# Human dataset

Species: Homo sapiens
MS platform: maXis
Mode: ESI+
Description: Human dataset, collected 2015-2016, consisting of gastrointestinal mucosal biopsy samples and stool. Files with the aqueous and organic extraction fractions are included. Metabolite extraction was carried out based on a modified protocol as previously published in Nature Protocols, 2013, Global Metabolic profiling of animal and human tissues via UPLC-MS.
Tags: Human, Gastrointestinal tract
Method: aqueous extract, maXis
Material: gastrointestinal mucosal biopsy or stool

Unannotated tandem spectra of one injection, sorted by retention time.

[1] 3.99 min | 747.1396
mass/charge | norm. int. %
120.0782 | 25
129.1020 | 100
136.0738 | 30
155.0830 | 26
199.1069 | 33
230.1487 | 39
265.1172 | 29
370.6992 | 47
474.2709 | 27
492.2805 | 54
493.2834 | 28
646.3466 | 29
740.3908 | 80
741.3950 | 42

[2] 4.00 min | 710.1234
mass/charge | norm. int. %
110.0680 | 29
120.0807 | 30
129.1016 | 94
155.0813 | 47
169.1319 | 44
197.1276 | 100
199.1038 | 26
227.1023 | 31
230.1492 | 27
250.1162 | 26
268.1290 | 26
312.1539 | 34
492.7713 | 29
493.2705 | 31

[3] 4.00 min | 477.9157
mass/charge | norm. int. %
110.0707 | 100
120.0801 | 62
129.1014 | 15
136.0733 | 14
141.1012 | 33
169.0971 | 20
176.1042 | 21
209.1385 | 14
224.1614 | 15
227.1119 | 49
251.1515 | 14
262.1279 | 18
280.1374 | 89
393.2212 | 23

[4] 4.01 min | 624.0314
mass/charge | norm. int. %
393.9695 | 3
413.9753 | 2
415.9709 | 2
455.9873 | 3
475.9922 | 3
477.9877 | 5
540.0045 | 13
558.0150 | 5
622.0287 | 100

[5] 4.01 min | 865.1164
mass/charge | norm. int. %
129.1016 | 51
169.1324 | 87
197.1269 | 100
198.1271 | 21
227.1011 | 31
296.1958 | 58
318.1451 | 27
419.1888 | 22
547.2852 | 47
622.0227 | 22
628.3370 | 23
646.3600 | 32
740.3873 | 63
841.4355 | 28

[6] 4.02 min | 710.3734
mass/charge | norm. int. %
120.0774 | 24
129.1015 | 100
136.0710 | 27
155.0786 | 31
169.1323 | 30
173.1255 | 19
197.1269 | 73
198.1250 | 24
199.1059 | 32
209.0923 | 23
227.1001 | 20
230.1468 | 20
233.1124 | 26
257.1683 | 19

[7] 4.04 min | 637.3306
mass/charge | norm. int. %
110.0704 | 42
120.0784 | 40
126.0544 | 37
129.1014 | 38
130.0486 | 100
147.0752 | 93
175.0894 | 54
197.1269 | 31
203.0829 | 46
209.1042 | 45
275.1208 | 29
302.1519 | 34
440.2478 | 65
602.0229 | 33

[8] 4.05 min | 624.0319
mass/charge | norm. int. %
393.9691 | 3
455.9855 | 2
475.9920 | 3
477.9876 | 4
540.0044 | 10
558.0145 | 4
622.0288 | 100

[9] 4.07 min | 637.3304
mass/charge | norm. int. %
110.0707 | 48
120.0794 | 100
129.1000 | 47
130.0477 | 85
147.0749 | 88
175.0879 | 31
185.0912 | 30
207.1115 | 53
213.0861 | 63
226.1546 | 50
249.1200 | 54
284.1216 | 72
341.1910 | 27
440.2469 | 42

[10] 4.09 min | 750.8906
mass/charge | norm. int. %
129.1010 | 100
136.0749 | 55
155.0798 | 70
226.1158 | 31
227.1012 | 50
230.1498 | 35
268.1280 | 43
312.1546 | 30
378.1967 | 35
378.7013 | 33
393.2083 | 62
474.2665 | 30
492.2779 | 97
688.3986 | 30

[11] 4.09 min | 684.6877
mass/charge | norm. int. %
120.0791 | 56
129.1005 | 70
155.0802 | 93
161.0897 | 64
175.0893 | 100
182.0885 | 48
183.0764 | 46
203.0819 | 92
271.1385 | 93
294.1826 | 52
302.1532 | 83
394.2376 | 68
422.2387 | 51
622.0278 | 63

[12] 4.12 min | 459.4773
mass/charge | norm. int. %
110.0706 | 100
120.0799 | 48
129.1011 | 17
136.0750 | 87
147.1115 | 15
166.0596 | 27
174.0905 | 15
192.1008 | 19
207.1230 | 16
235.1174 | 48
237.1219 | 66
238.1248 | 16
257.1382 | 18
283.1423 | 14

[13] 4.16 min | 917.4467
mass/charge | norm. int. %
120.0798 | 32
129.1021 | 29
207.1225 | 44
216.1362 | 27
235.1171 | 42
237.1209 | 71
265.1174 | 95
266.1236 | 29
382.1833 | 28
663.3285 | 33
711.8563 | 40
712.3611 | 63
712.8568 | 32
917.4447 | 100

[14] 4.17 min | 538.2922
mass/charge | norm. int. %
129.1026 | 40
186.1234 | 80
187.0708 | 29
197.1018 | 36
214.1179 | 48
232.1401 | 39
244.0921 | 50
271.1740 | 30
315.1299 | 27
345.2228 | 100
346.2255 | 25
416.2614 | 27
458.3064 | 42
529.3428 | 77

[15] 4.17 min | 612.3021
mass/charge | norm. int. %
110.0705 | 38
120.0800 | 26
129.1011 | 9
130.0860 | 10
136.0746 | 33
166.0600 | 8
211.1422 | 19
235.1180 | 34
237.1228 | 100
238.1259 | 17
265.1185 | 29
285.1356 | 9
310.2124 | 9
589.7688 | 9

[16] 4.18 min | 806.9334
mass/charge | norm. int. %
129.1013 | 95
138.0561 | 23
186.1218 | 100
214.1176 | 22
267.1804 | 39
285.1906 | 76
286.1928 | 22
399.2452 | 29
470.3139 | 25
529.3465 | 25
530.3470 | 22
772.4261 | 25
773.4284 | 29
806.9315 | 46

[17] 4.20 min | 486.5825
mass/charge | norm. int. %
110.0699 | 38
120.0791 | 100
121.0829 | 24
129.1011 | 32
136.0733 | 17
155.0835 | 21
157.0563 | 17
187.1103 | 24
191.1154 | 24
203.0679 | 16
204.1343 | 18
209.1017 | 27
223.1525 | 19
226.1582 | 16

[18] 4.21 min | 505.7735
mass/charge | norm. int. %
110.0704 | 65
120.0799 | 100
129.1019 | 36
131.0821 | 86
136.0765 | 31
159.0762 | 34
166.0839 | 65
181.1072 | 28
200.0680 | 34
209.1025 | 45
246.0693 | 30
266.1566 | 22
316.1466 | 27
479.2672 | 25

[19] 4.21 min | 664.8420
mass/charge | norm. int. %
136.0744 | 18
159.0893 | 11
186.1230 | 45
214.1178 | 25
245.0748 | 14
256.1461 | 18
271.1741 | 12
284.1396 | 22
385.1842 | 17
403.1949 | 28
404.1987 | 13
430.1909 | 12
622.0260 | 100
623.0242 | 19

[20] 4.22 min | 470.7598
mass/charge | norm. int. %
110.0705 | 25
115.0847 | 8
120.0806 | 100
129.1011 | 28
136.0768 | 8
147.1121 | 19
181.0982 | 17
207.1094 | 14
209.1031 | 14
230.1506 | 9
233.1642 | 25
248.1617 | 19
318.1687 | 10
446.2590 | 26

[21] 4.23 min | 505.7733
mass/charge | norm. int. %
110.0700 | 96
120.0800 | 100
129.1001 | 50
131.0837 | 55
155.0860 | 24
159.0762 | 33
166.0856 | 30
173.1249 | 32
175.0826 | 24
183.1094 | 24
201.1212 | 48
209.1052 | 49
251.1520 | 32
322.1862 | 33

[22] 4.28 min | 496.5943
mass/charge | norm. int. %
110.0724 | 100
120.0816 | 40
129.1024 | 30
136.0780 | 40
143.1198 | 17
157.0622 | 53
159.0904 | 23
166.0877 | 23
175.0733 | 25
181.1084 | 18
203.0687 | 24
209.1027 | 37
223.1568 | 35
251.1542 | 20

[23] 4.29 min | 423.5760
mass/charge | norm. int. %
110.0727 | 48
120.0820 | 43
129.1030 | 90
156.0790 | 100
169.0987 | 50
169.1355 | 82
185.0932 | 23
187.1085 | 36
196.0618 | 26
197.1304 | 34
225.1001 | 35
234.1252 | 52
243.1118 | 69
311.1762 | 38

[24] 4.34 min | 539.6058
mass/charge | norm. int. %
103.0557 | 11
110.0702 | 34
120.0801 | 100
121.0826 | 14
129.1006 | 37
141.1017 | 10
162.0907 | 9
175.0688 | 11
203.0679 | 12
209.1024 | 14
223.1547 | 15
251.1503 | 12
260.0858 | 15
305.1815 | 10

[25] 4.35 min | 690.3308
mass/charge | norm. int. %
100.0722 | 24
110.0722 | 53
120.0817 | 47
129.1018 | 60
136.0737 | 25
166.0858 | 27
167.0846 | 27
173.0926 | 47
183.1491 | 25
215.1390 | 52
256.1312 | 28
540.0037 | 45
589.3242 | 28
602.0252 | 100

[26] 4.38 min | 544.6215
mass/charge | norm. int. %
110.0709 | 76
120.0801 | 43
169.0956 | 28
181.1066 | 15
209.1019 | 37
223.1549 | 12
237.1323 | 19
280.1386 | 100
281.1424 | 15
308.1704 | 11
365.2291 | 13
393.2214 | 26
405.2235 | 13
427.2258 | 14

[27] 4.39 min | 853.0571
mass/charge | norm. int. %
104.0524 | 32
167.0800 | 24
230.1129 | 20
256.1286 | 23
292.0765 | 51
305.0978 | 54
363.1131 | 20
408.1043 | 37
431.1423 | 36
465.1283 | 100
485.2319 | 25
536.1620 | 31
674.3403 | 21
768.8900 | 28

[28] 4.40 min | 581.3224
mass/charge | norm. int. %
136.0748 | 18
175.1190 | 19
185.1634 | 99
213.1589 | 100
214.1637 | 14
235.1441 | 16
256.1410 | 16
261.1197 | 9
284.1372 | 11
303.1761 | 10
312.2257 | 16
344.1806 | 14
344.6808 | 11
385.1847 | 13

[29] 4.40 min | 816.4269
mass/charge | norm. int. %
110.0698 | 18
129.1003 | 20
143.0789 | 15
159.0904 | 22
184.1037 | 16
210.2422 | 15
257.1365 | 21
280.1398 | 100
281.1458 | 30
393.2221 | 29
427.2294 | 26
441.7184 | 15
777.9893 | 15
816.4342 | 21

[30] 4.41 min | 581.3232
mass/charge | norm. int. %
136.0755 | 33
159.0911 | 11
175.1187 | 18
185.1641 | 100
186.1671 | 14
213.1591 | 96
235.1424 | 17
256.1422 | 19
263.1368 | 11
284.1388 | 15
312.2273 | 19
344.1829 | 17
387.1974 | 10
404.2213 | 13

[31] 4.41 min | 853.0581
mass/charge | norm. int. %
104.0511 | 40
129.1013 | 48
185.0908 | 46
257.1301 | 43
258.0872 | 50
277.1035 | 42
292.0755 | 54
305.0954 | 76
431.1385 | 76
465.1266 | 100
467.1226 | 53
536.1639 | 47
768.8905 | 47
769.3973 | 61

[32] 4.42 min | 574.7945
mass/charge | norm. int. %
110.0704 | 44
129.0999 | 54
173.1279 | 53
201.1215 | 74
217.1356 | 57
245.1268 | 38
260.0837 | 36
270.1239 | 38
272.1377 | 32
293.1606 | 63
320.1784 | 49
373.1606 | 33
517.2733 | 100
517.7748 | 54

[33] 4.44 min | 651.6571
mass/charge | norm. int. %
101.1109 | 19
110.0696 | 60
120.0785 | 28
129.1016 | 61
166.0583 | 17
169.0966 | 18
181.1051 | 22
184.1056 | 21
209.1028 | 100
212.1017 | 17
284.1243 | 30
301.1487 | 22
322.1866 | 35
457.2408 | 18

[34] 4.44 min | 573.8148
mass/charge | norm. int. %
120.0817 | 31
129.1012 | 50
144.0638 | 42
217.1308 | 43
219.1340 | 34
245.1286 | 37
320.1843 | 29
320.6873 | 33
437.7584 | 36
496.3043 | 28
517.2708 | 74
517.7765 | 41
568.2864 | 28
573.8146 | 100

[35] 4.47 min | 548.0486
mass/charge | norm. int. %
110.0709 | 100
120.0797 | 97
141.1006 | 42
169.0971 | 57
173.1278 | 56
181.1068 | 46
187.1430 | 49
201.1217 | 39
209.1012 | 65
262.1379 | 41
280.1391 | 58
298.1393 | 36
365.2257 | 30
393.2213 | 35

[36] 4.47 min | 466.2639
mass/charge | norm. int. %
120.0796 | 51
129.1021 | 93
169.0966 | 27
169.1328 | 100
187.1057 | 60
197.1276 | 64
214.1187 | 32
215.1011 | 19
234.1214 | 40
260.1940 | 35
262.1212 | 19
276.1695 | 31
311.1687 | 90
430.2368 | 19

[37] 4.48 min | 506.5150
mass/charge | norm. int. %
110.0705 | 75
120.0801 | 73
129.1014 | 30
141.1021 | 20
169.0965 | 35
176.1056 | 17
181.1063 | 15
209.1027 | 30
244.1283 | 15
262.1301 | 23
280.1393 | 100
281.1450 | 13
296.1337 | 13
393.2226 | 33

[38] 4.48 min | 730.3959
mass/charge | norm. int. %
110.0709 | 71
120.0810 | 100
141.1018 | 27
169.0961 | 49
201.1228 | 56
209.1019 | 55
280.1370 | 33
469.2578 | 47
469.7549 | 26
476.2570 | 26
593.3377 | 43
607.3604 | 28
670.3519 | 36
706.4199 | 55

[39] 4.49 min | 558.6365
mass/charge | norm. int. %
110.0710 | 48
120.0806 | 23
141.1003 | 21
156.0761 | 100
169.0968 | 25
173.1280 | 39
187.1435 | 21
209.1012 | 23
255.1443 | 16
280.1385 | 26
298.1379 | 21
365.2280 | 17
393.2243 | 23
423.2324 | 31

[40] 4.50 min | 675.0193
mass/charge | norm. int. %
110.0704 | 48
120.0796 | 36
129.1009 | 23
141.1016 | 17
169.0965 | 38
181.1052 | 12
209.1016 | 15
262.1294 | 23
280.1401 | 100
281.1410 | 21
298.1378 | 33
365.2263 | 14
393.2231 | 31
394.2252 | 11

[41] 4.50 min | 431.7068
mass/charge | norm. int. %
110.0721 | 48
120.0789 | 97
162.1024 | 27
166.0601 | 26
207.1229 | 24
235.1183 | 100
236.1162 | 14
244.1453 | 15
284.1299 | 14
285.1355 | 19
336.1873 | 14
338.1591 | 21
382.1559 | 24
400.1609 | 28

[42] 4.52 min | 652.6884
mass/charge | norm. int. %
110.0709 | 22
120.0803 | 30
129.1018 | 100
141.1022 | 9
159.0757 | 11
171.1113 | 11
177.0866 | 12
183.1474 | 19
199.1025 | 9
200.1707 | 9
209.1027 | 16
210.1606 | 11
230.0801 | 11
305.1825 | 17

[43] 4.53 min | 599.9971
mass/charge | norm. int. %
110.0709 | 54
120.0795 | 100
129.1017 | 94
130.0857 | 17
147.1119 | 22
171.1122 | 30
181.1069 | 18
183.1489 | 27
209.1009 | 27
210.1600 | 22
228.1667 | 18
323.2433 | 18
370.2079 | 18
489.2613 | 22

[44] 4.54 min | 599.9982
mass/charge | norm. int. %
110.0714 | 53
120.0794 | 96
121.0837 | 23
129.1026 | 100
130.0855 | 34
136.0751 | 32
147.1131 | 29
171.1113 | 49
183.1496 | 36
185.1648 | 22
197.1276 | 27
229.1176 | 23
242.1469 | 31
251.1500 | 25

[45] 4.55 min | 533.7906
mass/charge | norm. int. %
129.1014 | 45
159.1122 | 28
173.1275 | 100
187.1065 | 17
201.1204 | 24
213.0851 | 18
226.1186 | 18
231.1490 | 19
244.1292 | 35
244.1624 | 22
295.1658 | 17
298.1386 | 19
351.7174 | 19
358.1811 | 17

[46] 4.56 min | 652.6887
mass/charge | norm. int. %
110.0698 | 26
120.0781 | 39
129.1031 | 100
169.1350 | 16
177.0861 | 16
183.1468 | 21
195.0871 | 31
200.1696 | 24
209.1036 | 26
212.1032 | 25
212.1313 | 17
213.0873 | 23
215.1024 | 19
241.1403 | 19

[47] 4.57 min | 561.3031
mass/charge | norm. int. %
110.0704 | 18
129.1018 | 10
146.0593 | 20
159.0894 | 29
166.0601 | 25
188.0705 | 100
189.0735 | 10
205.0964 | 19
209.1378 | 17
220.1082 | 13
227.1003 | 10
237.1338 | 49
350.2166 | 18
451.2655 | 11

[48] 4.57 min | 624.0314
mass/charge | norm. int. %
393.9693 | 3
455.9863 | 2
475.9922 | 3
477.9883 | 4
540.0051 | 11
558.0142 | 4
622.0291 | 100
624.0305 | 2

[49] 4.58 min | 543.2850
mass/charge | norm. int. %
110.0709 | 61
115.0857 | 18
120.0795 | 100
129.1008 | 49
143.1163 | 28
162.0884 | 22
171.1124 | 31
197.1282 | 23
201.1203 | 18
207.1127 | 20
209.1039 | 32
226.1192 | 18
251.1464 | 20
286.1354 | 21

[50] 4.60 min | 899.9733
mass/charge | norm. int. %
120.0780 | 19
129.1022 | 60
159.0902 | 35
183.1476 | 27
186.1239 | 24
227.1020 | 18
244.1073 | 18
355.1740 | 34
372.2014 | 26
471.2703 | 39
585.3116 | 23
684.3770 | 22
772.4241 | 24
899.9739 | 100

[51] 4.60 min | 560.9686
mass/charge | norm. int. %
110.0716 | 15
129.1004 | 11
146.0575 | 15
152.1439 | 10
159.0886 | 17
166.0616 | 20
188.0699 | 100
205.0936 | 25
209.1373 | 13
220.1059 | 20
237.1330 | 43
251.1499 | 21
350.2196 | 10
451.2605 | 10

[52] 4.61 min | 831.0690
mass/charge | norm. int. %
120.0792 | 33
129.1024 | 55
136.0747 | 40
148.0600 | 16
155.0798 | 24
172.1052 | 20
183.0767 | 21
199.1051 | 16
200.1024 | 100
227.1015 | 34
240.0952 | 22
277.1461 | 20
315.2033 | 19
363.1684 | 16

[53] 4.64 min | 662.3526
mass/charge | norm. int. %
110.0677 | 33
120.0839 | 36
129.1013 | 100
155.0798 | 48
166.0619 | 30
173.1264 | 32
186.1207 | 39
201.1224 | 52
213.0861 | 39
226.1140 | 40
227.1054 | 39
242.1846 | 31
244.0910 | 31
602.0163 | 38

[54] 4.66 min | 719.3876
mass/charge | norm. int. %
110.0699 | 15
120.0811 | 26
129.1020 | 45
187.1073 | 100
199.1068 | 29
227.1019 | 25
240.1294 | 15
251.1456 | 11
253.1516 | 12
288.1502 | 13
593.3394 | 11
594.3448 | 15
706.4241 | 17
707.4247 | 11

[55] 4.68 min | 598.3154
mass/charge | norm. int. %
129.1004 | 17
136.0754 | 100
137.0740 | 17
159.0909 | 25
171.1488 | 92
172.1522 | 22
199.1429 | 57
256.1424 | 32
261.1216 | 17
284.1352 | 15
404.2204 | 17
417.7126 | 23
418.7193 | 17
551.2904 | 26

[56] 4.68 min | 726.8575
mass/charge | norm. int. %
110.0709 | 50
120.0790 | 53
129.1011 | 72
132.1004 | 42
159.0751 | 67
199.1059 | 42
212.1017 | 73
283.1365 | 60
290.1705 | 51
308.1697 | 100
433.1945 | 48
490.2156 | 43
525.7367 | 72
637.2901 | 59

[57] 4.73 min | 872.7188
mass/charge | norm. int. %
120.0814 | 19
129.1021 | 100
155.0798 | 19
169.1329 | 20
197.1264 | 18
199.1073 | 54
227.1012 | 39
230.1490 | 19
318.1434 | 19
339.2009 | 16
355.1592 | 16
565.2933 | 49
566.3054 | 16
761.4117 | 18

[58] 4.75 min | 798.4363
mass/charge | norm. int. %
110.0705 | 18
120.0797 | 19
129.1011 | 100
143.0821 | 16
155.0794 | 22
199.1059 | 56
226.1172 | 17
227.1028 | 55
228.1732 | 16
230.1466 | 16
242.1145 | 18
242.1840 | 17
381.1815 | 17
547.2860 | 16

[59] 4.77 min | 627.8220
mass/charge | norm. int. %
110.0711 | 100
129.1010 | 36
145.0952 | 41
173.0902 | 30
187.1430 | 39
189.0866 | 31
213.0865 | 29
217.0801 | 45
241.0765 | 29
251.1510 | 61
312.1517 | 24
353.6735 | 28
442.2075 | 24
474.7267 | 27

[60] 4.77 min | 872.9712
mass/charge | norm. int. %
129.1019 | 100
136.0744 | 34
155.0792 | 36
169.1326 | 27
185.0918 | 24
199.1057 | 24
213.0895 | 26
226.1182 | 31
227.1018 | 44
268.1272 | 23
341.1387 | 25
565.2975 | 29
566.2941 | 26
740.3908 | 34

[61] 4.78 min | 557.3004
mass/charge | norm. int. %
110.0706 | 32
120.0799 | 100
130.0851 | 14
147.1098 | 24
171.1127 | 21
181.1057 | 12
185.1640 | 49
191.1177 | 12
209.1025 | 26
213.1584 | 12
223.1538 | 18
251.1500 | 16
366.1779 | 11
480.2193 | 19

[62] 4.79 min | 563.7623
mass/charge | norm. int. %
101.0690 | 17
110.0695 | 48
120.0817 | 40
136.0747 | 63
174.0889 | 19
176.1076 | 19
192.1003 | 16
207.1179 | 30
235.1187 | 41
237.1223 | 100
238.1248 | 19
265.1170 | 19
400.1581 | 20
497.2148 | 18

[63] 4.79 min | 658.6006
mass/charge | norm. int. %
129.1014 | 100
130.0874 | 18
136.0747 | 25
155.0818 | 21
197.1261 | 22
199.1062 | 50
213.0915 | 18
227.1012 | 38
230.1165 | 21
230.1457 | 20
237.1304 | 17
249.1230 | 18
294.1819 | 21
419.1890 | 20

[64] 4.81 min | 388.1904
mass/charge | norm. int. %
103.0534 | 15
110.0702 | 64
120.0805 | 100
121.0829 | 21
138.0668 | 10
162.1021 | 32
166.0598 | 36
207.1241 | 25
212.1160 | 19
235.1191 | 56
236.1192 | 11
257.1409 | 28
285.1319 | 25
382.1867 | 9

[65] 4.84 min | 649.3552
mass/charge | norm. int. %
110.0705 | 100
120.0813 | 73
169.0960 | 39
173.1279 | 38
181.1071 | 34
201.1234 | 34
209.1029 | 45
237.1322 | 27
280.1389 | 36
298.1378 | 22
393.2259 | 26
427.2291 | 28
476.2590 | 22
506.3004 | 23

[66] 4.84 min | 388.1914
mass/charge | norm. int. %
103.0531 | 17
110.0706 | 39
120.0795 | 100
121.0832 | 11
132.1015 | 7
162.1008 | 34
166.0589 | 16
169.0948 | 8
207.1228 | 14
212.1178 | 10
235.1161 | 35
257.1400 | 25
364.1715 | 7
382.1461 | 12

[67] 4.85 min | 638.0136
mass/charge | norm. int. %
110.0715 | 31
111.0877 | 34
120.0798 | 100
129.1014 | 69
141.1000 | 39
187.0703 | 40
199.1096 | 61
214.1164 | 31
226.1525 | 34
249.1205 | 79
277.1191 | 34
306.1439 | 32
367.1774 | 31
602.0275 | 33

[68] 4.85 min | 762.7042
mass/charge | norm. int. %
110.0685 | 23
120.0808 | 56
129.1018 | 100
136.0741 | 25
137.0766 | 20
159.0736 | 20
199.0737 | 21
199.1056 | 22
213.0842 | 30
226.1149 | 27
226.1556 | 31
227.1019 | 23
267.1483 | 40
677.9638 | 27

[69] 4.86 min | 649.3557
mass/charge | norm. int. %
110.0708 | 100
120.0804 | 85
128.1063 | 31
169.0967 | 43
173.1285 | 54
181.1071 | 59
201.1231 | 33
209.1013 | 67
270.1440 | 31
280.1401 | 36
365.2275 | 31
393.2242 | 38
427.2295 | 52
593.3373 | 46

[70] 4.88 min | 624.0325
mass/charge | norm. int. %
393.9695 | 3
455.9851 | 2
475.9911 | 3
477.9879 | 4
540.0040 | 12
558.0138 | 4
622.0286 | 100
624.0314 | 2

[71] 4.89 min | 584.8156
mass/charge | norm. int. %
110.0708 | 100
120.0801 | 97
129.1017 | 41
141.1014 | 33
169.0963 | 51
173.1277 | 63
181.1076 | 40
187.1426 | 32
209.1017 | 53
223.1537 | 22
249.1218 | 23
280.1394 | 34
298.1389 | 34
393.2219 | 36

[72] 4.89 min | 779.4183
mass/charge | norm. int. %
110.0702 | 100
120.0803 | 71
129.1011 | 87
169.0955 | 39
173.1268 | 43
201.1226 | 47
209.1018 | 57
244.1277 | 48
280.1385 | 54
296.1959 | 39
298.1375 | 43
393.2212 | 46
593.3391 | 38
706.4193 | 91

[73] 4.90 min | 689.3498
mass/charge | norm. int. %
110.0708 | 47
129.1015 | 100
167.0762 | 23
171.1118 | 23
183.1471 | 22
203.1371 | 39
212.1027 | 41
228.1702 | 42
238.1159 | 27
245.0730 | 27
397.2049 | 29
540.0016 | 70
602.0165 | 53
622.0205 | 26

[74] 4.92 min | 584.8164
mass/charge | norm. int. %
110.0708 | 100
120.0807 | 74
129.1013 | 45
141.1019 | 29
169.0959 | 41
173.1275 | 31
181.1072 | 30
187.1424 | 33
209.1015 | 46
223.1545 | 23
280.1392 | 38
393.2242 | 30
582.3195 | 56
582.8225 | 48

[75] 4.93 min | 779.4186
mass/charge | norm. int. %
110.0704 | 82
120.0796 | 71
129.1017 | 80
153.1016 | 37
173.1292 | 61
183.1101 | 48
201.1239 | 52
209.0986 | 88
280.1395 | 100
294.1800 | 58
393.2204 | 42
706.4217 | 40
707.4218 | 44
779.4117 | 36

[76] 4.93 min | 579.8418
mass/charge | norm. int. %
110.0716 | 31
120.0801 | 66
129.0996 | 40
133.0850 | 96
144.0780 | 100
159.0918 | 36
166.0860 | 59
171.1111 | 32
177.1111 | 32
178.1157 | 26
185.1621 | 57
210.1171 | 27
221.1381 | 29
395.1625 | 24

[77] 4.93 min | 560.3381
mass/charge | norm. int. %
102.0666 | 40
110.0690 | 19
124.0812 | 54
133.0840 | 100
134.0905 | 17
146.0939 | 19
155.1112 | 18
168.1114 | 14
177.1104 | 39
200.1342 | 14
209.1022 | 31
221.1368 | 22
322.1847 | 14
341.2542 | 26

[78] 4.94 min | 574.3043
mass/charge | norm. int. %
110.0702 | 72
120.0800 | 94
129.1013 | 29
141.1016 | 23
169.0972 | 39
181.1064 | 15
223.1526 | 16
251.1481 | 15
262.1292 | 16
280.1388 | 100
281.1408 | 18
298.1383 | 15
393.2228 | 49
394.2227 | 17

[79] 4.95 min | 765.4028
mass/charge | norm. int. %
110.0710 | 33
120.0804 | 21
129.1017 | 27
136.0758 | 12
169.0959 | 21
177.0858 | 19
209.1028 | 15
227.1011 | 15
251.1463 | 15
262.1302 | 15
280.1395 | 100
281.1410 | 24
298.1398 | 22
393.2210 | 29

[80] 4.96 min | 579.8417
mass/charge | norm. int. %
110.0712 | 50
120.0791 | 28
129.1018 | 30
133.0855 | 100
136.0771 | 35
155.0996 | 29
177.1078 | 62
185.1658 | 32
188.0989 | 32
195.1219 | 31
213.1575 | 29
221.1378 | 27
240.1321 | 34
280.1354 | 32

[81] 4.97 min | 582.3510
mass/charge | norm. int. %
102.0676 | 26
103.0698 | 14
110.0709 | 23
111.0741 | 15
124.0799 | 21
129.1003 | 17
133.0859 | 100
146.0904 | 22
155.0986 | 19
173.1256 | 14
177.1102 | 52
185.1261 | 15
280.1395 | 20
558.0175 | 20

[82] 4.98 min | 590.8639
mass/charge | norm. int. %
102.0665 | 28
111.0715 | 14
124.0795 | 27
129.1015 | 27
133.0849 | 100
134.0912 | 15
144.0764 | 42
146.0915 | 16
166.0884 | 27
175.0989 | 15
177.1116 | 87
199.1241 | 14
221.1408 | 32
358.2077 | 14

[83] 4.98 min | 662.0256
mass/charge | norm. int. %
129.1013 | 45
141.0644 | 26
157.1330 | 100
159.0917 | 98
160.0940 | 36
185.1274 | 38
186.1293 | 47
201.0882 | 28
214.1209 | 31
245.0738 | 32
345.2244 | 61
458.3048 | 26
529.3396 | 38
659.3419 | 26

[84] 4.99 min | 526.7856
mass/charge | norm. int. %
110.0714 | 37
120.0802 | 100
121.0841 | 15
129.1008 | 30
157.0594 | 18
166.0879 | 16
171.1122 | 15
203.0631 | 25
209.0990 | 20
223.1560 | 15
271.2124 | 26
441.3132 | 15
469.3119 | 22
480.2133 | 16

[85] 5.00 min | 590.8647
mass/charge | norm. int. %
104.0522 | 20
110.0719 | 43
131.0686 | 26
133.0847 | 100
136.0758 | 25
144.0756 | 32
155.0975 | 23
175.0676 | 25
177.1109 | 84
187.1120 | 32
188.1020 | 26
203.0646 | 25
221.1395 | 21
226.1526 | 26

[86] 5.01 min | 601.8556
mass/charge | norm. int. %
102.0661 | 75
110.0712 | 25
124.0790 | 26
129.1025 | 23
133.0844 | 100
143.1170 | 32
144.0750 | 70
155.0814 | 29
177.1103 | 73
178.1114 | 24
185.1635 | 28
221.1404 | 24
226.1518 | 26
265.1584 | 31

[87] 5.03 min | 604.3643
mass/charge | norm. int. %
102.0677 | 32
124.0799 | 20
133.0847 | 100
144.0745 | 10
146.0922 | 15
155.0987 | 12
159.1016 | 10
168.1072 | 8
169.1344 | 9
177.1119 | 29
200.1293 | 6
221.1364 | 9
396.2532 | 7
501.2696 | 7

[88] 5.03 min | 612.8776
mass/charge | norm. int. %
102.0667 | 37
120.0793 | 22
124.0793 | 27
133.0854 | 99
144.0751 | 23
155.0972 | 16
166.0604 | 15
166.0883 | 33
168.1080 | 17
175.0938 | 26
177.1108 | 100
178.1175 | 18
221.1360 | 47
222.1424 | 15

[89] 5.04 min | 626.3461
mass/charge | norm. int. %
110.0706 | 10
133.0849 | 15
144.0759 | 14
166.0887 | 12
177.1098 | 7
188.1015 | 9
221.1399 | 7
540.0016 | 7
541.0087 | 10
559.0198 | 6
623.0293 | 100
623.8325 | 6
624.0307 | 37
626.3474 | 80

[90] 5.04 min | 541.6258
mass/charge | norm. int. %
110.0706 | 82
111.0742 | 11
120.0807 | 22
132.1013 | 21
138.0668 | 11
164.1182 | 37
192.1137 | 10
209.1381 | 100
210.1421 | 17
237.1341 | 49
290.1567 | 10
334.1483 | 27
341.1458 | 13
352.1621 | 24

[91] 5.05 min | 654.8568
mass/charge | norm. int. %
136.0751 | 26
159.0910 | 8
185.1641 | 69
186.1685 | 9
213.1590 | 100
214.1610 | 15
235.1433 | 20
256.1434 | 12
263.1378 | 10
284.1383 | 11
312.2260 | 22
417.7146 | 15
418.2135 | 14
551.2932 | 11
